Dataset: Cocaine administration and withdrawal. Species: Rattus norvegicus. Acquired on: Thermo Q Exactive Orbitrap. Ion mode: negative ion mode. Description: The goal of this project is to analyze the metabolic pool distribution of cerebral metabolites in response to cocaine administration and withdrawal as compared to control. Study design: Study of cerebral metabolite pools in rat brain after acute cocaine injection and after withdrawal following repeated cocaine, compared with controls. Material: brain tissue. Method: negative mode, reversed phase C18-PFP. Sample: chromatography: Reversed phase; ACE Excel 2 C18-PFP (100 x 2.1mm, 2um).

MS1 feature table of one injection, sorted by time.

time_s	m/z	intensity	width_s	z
134	830.1	4.5e4	1	1
134	297.1	2.7e4	2	-
134	288.1	1.4e4	2	-
134	276.1	9.8e3	2	-
135	651.2	1.7e4	2	1
135	369.3	1.2e4	3	-
135	735.2	6.6e3	2	-
135	416.2	3.2e4	2	-
135	396.2	8.9e3	7	-
136	461.2	1.3e4	2	1
136	941.2	9.3e3	3	-
136	896.2	6.5e3	6	-
136	358.1	2.3e4	2	-
136	367.1	1.6e4	3	-
136	782.4	1.2e4	3	-
136	122.0	1.2e4	2	-
136	607.3	1.0e4	3	-
136	359.2	9.6e3	3	-
136	399.2	8.0e3	8	-
136	414.2	7.0e3	3	-
136	608.0	2.3e4	2	1
136	455.2	2.2e4	2	1
136	380.1	8.3e3	2	1
137	282.2	1.8e4	2	-
137	326.2	1.5e4	2	1
137	862.4	1.4e4	3	-
137	576.0	1.0e4	2	-
137	332.2	9.2e3	2	-
137	498.4	8.6e3	3	-
137	521.3	7.5e3	3	-
137	271.1	7.4e3	3	-
137	352.2	7.0e3	2	-
137	499.1	5.3e4	1	1
137	784.1	2.6e4	2	1
137	192.1	1.7e4	2	-
137	172.1	1.4e4	2	-
137	721.3	8.1e3	5	1
137	837.2	6.5e3	5	1
138	423.1	4.5e4	2	1
138	176.1	3.0e4	3	1
138	450.3	2.3e4	4	1
138	378.3	8.9e3	2	-
138	806.1	7.1e3	2	-
138	312.2	9.5e3	2	-
138	807.0	9.4e3	3	1
139	815.7	5.2e4	2	-
139	384.2	9.2e3	1	-
139	826.3	8.2e3	7	1
139	390.1	7.4e3	2	-
139	932.7	7.0e3	4	-
139	397.2	1.4e4	3	-
139	543.5	9.7e3	2	-
139	827.0	8.3e3	3	1
139	853.2	7.1e3	4	-
139	817.6	6.9e3	4	-
140	550.3	2.7e4	2	1
140	287.1	8.2e3	4	-
140	846.9	7.4e3	4	-
140	480.2	6.9e3	3	-
140	506.1	6.5e3	3	-
140	299.0	1.6e4	2	1
140	373.2	1.1e4	5	-
140	417.2	8.2e3	2	-
141	258.1	3.0e4	2	1
141	358.1	2.0e4	2	-
141	233.1	1.5e4	2	-
141	616.9	1.3e4	2	-
141	694.1	1.2e4	3	-
141	398.2	9.8e3	4	-
141	253.1	6.8e3	3	-
141	679.3	6.4e3	4	-
141	376.2	1.1e4	2	1
141	265.2	7.8e3	2	-
141	388.2	6.5e3	4	-
142	477.2	7.6e3	2	-
142	393.3	1.2e4	2	-
142	971.4	9.3e3	3	1
142	221.2	7.1e3	4	-
142	666.2	6.6e3	3	1
143	718.4	1.0e4	3	-
143	122.0	4.6e4	2	1
143	248.0	3.1e4	2	-
143	719.3	9.9e3	3	-
143	204.1	8.8e3	1	-
144	389.1	5.0e4	2	1
144	765.7	3.8e4	2	1
144	801.5	1.9e4	3	1
144	326.1	1.6e4	3	-
144	272.0	1.3e4	2	-
144	330.2	9.9e3	3	1
144	310.1	8.2e3	2	-
144	812.5	6.5e3	4	-
144	572.1	1.3e4	4	1
144	466.1	1.1e4	2	-
144	648.2	1.0e4	3	1
144	178.0	7.7e3	2	-
144	325.2	7.1e3	3	-
144	484.0	6.5e3	2	-
144	458.1	1.0e4	2	1
144	383.3	9.5e3	2	1
